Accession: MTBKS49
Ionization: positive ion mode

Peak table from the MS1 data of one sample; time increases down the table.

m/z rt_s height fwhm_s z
624.286 911 8.7e1 4 -
404.218 911 2.8e1 8 -
770.556 912 4.1e1 5 -
618.408 912 3.6e1 7 -
747.490 912 3.3e1 4 -
263.237 912 4.2e1 5 -
649.411 912 3.4e1 10 -
494.327 912 3.0e1 3 -
616.400 913 5.1e1 7 -
637.415 913 4.1e1 5 -
590.475 913 6.5e1 4 -
605.114 913 4.1e1 6 -
357.293 914 6.9e1 10 -
668.277 914 6.7e1 5 -
617.413 914 6.5e1 15 1
637.263 914 4.1e1 5 -
639.274 914 3.5e1 4 -
605.103 914 3.2e1 10 -
146.979 914 2.8e1 6 -
186.981 914 2.4e1 6 -
383.324 914 2.4e1 5 -
505.182 914 7.3e1 16 -
599.405 914 7.1e1 17 -
226.175 914 5.7e1 8 -
277.270 914 3.5e1 4 -
927.247 914 3.0e1 5 -
133.973 915 4.0e1 4 -
699.394 915 3.3e1 8 -
673.431 915 2.3e1 6 -
775.521 915 5.9e1 11 -
690.421 915 2.4e1 5 -
660.425 915 2.4e1 16 -
733.557 915 2.3e1 6 -
778.529 916 8.8e1 27 1
615.398 916 6.9e1 7 -
571.474 916 4.7e1 17 -
600.409 916 4.4e1 6 -
229.139 916 4.3e1 23 -
265.249 916 3.8e1 9 -
659.259 916 3.7e1 4 -
582.406 916 3.0e1 5 -
642.272 916 2.8e1 5 -
591.252 916 6.8e1 13 -
339.283 916 5.5e1 11 -
657.253 916 5.1e1 8 -
270.276 916 4.7e1 6 -
665.395 916 4.0e1 5 -
671.295 916 3.4e1 3 -
672.414 916 3.1e1 3 -
763.458 916 2.8e1 5 -
760.440 916 2.5e1 6 -
506.189 916 2.3e1 8 -
615.412 917 5.7e1 6 -
228.194 917 4.2e1 7 -
488.222 917 3.4e1 7 -
829.525 917 3.3e1 6 -
190.956 917 2.7e1 9 -
615.255 917 2.4e1 5 -
381.234 917 3.4e1 5 -
689.394 917 3.4e1 3 -
585.435 917 2.8e1 3 -
705.418 918 6.1e1 10 -
802.482 918 4.0e1 10 -
405.220 918 2.5e1 6 -
789.489 918 9.9e1 24 1
828.540 918 5.2e1 3 -
732.536 918 4.0e1 6 -
740.518 918 3.8e1 6 -
404.223 918 3.3e1 7 -
533.347 918 2.7e1 3 -
769.547 919 8.1e1 3 -
607.274 919 6.2e1 8 1
653.243 919 3.0e1 5 -
776.510 919 2.7e1 7 -
808.464 919 3.5e1 6 -
639.283 919 2.5e1 5 -
450.271 920 4.5e1 14 -
245.877 920 4.1e1 16 -
796.557 920 3.5e1 8 -
665.387 920 3.1e1 7 -
270.275 920 3.9e1 3 -
611.279 920 2.6e1 4 -
620.259 921 9.7e1 10 -
623.278 921 3.8e1 3 -
745.464 921 2.9e1 4 -
705.430 921 6.7e1 21 -
757.545 921 5.6e1 11 -
140.986 921 4.2e1 4 -
721.391 921 2.6e1 6 -
108.514 921 2.4e1 29 -
443.328 921 2.4e1 9 -
279.159 921 2.3e1 9 -
505.172 922 5.7e1 11 1
144.979 922 5.6e1 4 -
607.286 922 3.9e1 6 -
716.199 922 2.8e1 14 -
795.438 922 2.5e1 8 -
745.450 922 5.3e1 10 -
927.228 922 2.5e1 6 -
684.191 922 2.3e1 3 -
583.429 923 1.0e2 10 1
780.536 923 6.4e1 11 -
715.479 923 6.3e1 5 -
816.488 923 4.4e1 6 -
739.491 923 3.1e1 5 -
517.371 923 2.8e1 4 -
601.414 923 2.7e1 5 -
715.200 923 4.7e1 4 -
494.313 923 3.6e1 7 -
831.453 923 3.0e1 4 -
732.559 923 3.0e1 11 -
811.520 923 2.5e1 7 -
391.278 924 4.6e1 13 -
229.143 924 3.6e1 5 -
719.404 924 3.6e1 9 -
600.415 924 3.0e1 6 -
961.572 924 2.4e1 6 -
605.113 924 2.4e1 3 -
801.454 924 6.0e1 4 -
711.370 924 3.0e1 7 -
581.410 924 2.8e1 4 -
391.283 925 4.6e1 5 -
599.417 925 4.4e1 4 -
779.519 925 4.3e1 7 -
432.251 925 3.8e1 3 -
790.481 925 3.2e1 3 -
781.531 925 3.5e1 7 -
759.434 925 3.5e1 5 -
413.321 925 2.5e1 6 -
507.171 925 2.4e1 4 -
609.590 925 2.4e1 3 -
675.444 926 5.5e1 8 -
140.989 926 4.8e1 4 -
282.273 926 6.0e1 9 -
244.187 926 4.3e1 7 -
139.985 926 3.4e1 4 -
723.424 926 2.5e1 5 -
269.169 926 2.4e1 3 -
141.979 926 2.4e1 4 -
338.271 927 8.9e1 15 -
177.052 927 5.8e1 16 -
775.505 927 4.9e1 7 -
432.257 927 4.4e1 15 -
590.475 927 3.7e1 4 -
274.269 927 2.5e1 7 -
228.193 927 6.5e1 7 -
740.500 927 4.8e1 8 -
494.321 927 3.9e1 15 -
672.420 927 3.7e1 4 -
705.444 928 5.1e1 4 -
223.987 928 2.6e1 9 -
517.378 928 2.5e1 6 -
622.267 928 4.5e1 15 -
184.986 928 4.2e1 16 -
102.073 928 3.8e1 11 -
790.497 928 3.4e1 5 -
146.981 928 3.1e1 14 -
480.300 928 2.6e1 5 -
272.275 929 6.0e1 5 -
778.533 930 6.8e1 8 -
505.180 930 5.5e1 6 -
741.519 930 2.7e1 4 -
593.282 930 2.4e1 5 -
256.262 930 2.4e1 7 -
487.219 930 9.0e1 22 -
715.466 930 6.4e1 25 -
229.138 930 5.0e1 12 -
170.095 930 2.7e1 12 -
770.547 931 3.7e1 6 -
621.261 931 9.5e1 5 -
759.527 931 3.7e1 4 -
284.907 931 2.7e1 6 -
557.161 931 2.6e1 11 -
452.286 932 3.5e1 7 -
805.548 932 3.0e1 9 -
146.980 932 3.0e1 7 -
696.429 932 2.6e1 4 -
819.523 932 2.3e1 4 -
667.398 933 3.2e1 6 -
489.342 933 2.8e1 11 -
425.263 933 2.6e1 4 -
789.475 933 8.9e1 10 1
291.197 933 4.2e1 6 -
590.471 933 3.9e1 4 -
221.152 933 3.8e1 4 -
763.463 933 3.6e1 6 -
415.250 933 3.5e1 6 -
820.516 933 3.2e1 6 -
706.443 933 3.1e1 7 -
382.244 933 2.9e1 5 -
449.261 934 1.0e2 20 -
615.395 934 1.0e2 4 -
381.238 934 6.0e1 8 -
399.244 934 5.1e1 6 -
736.468 934 4.9e1 5 -
688.430 934 4.5e1 5 -
802.532 934 4.3e1 4 -
707.422 934 4.0e1 7 -
690.430 934 3.6e1 3 -
221.150 934 3.1e1 6 -
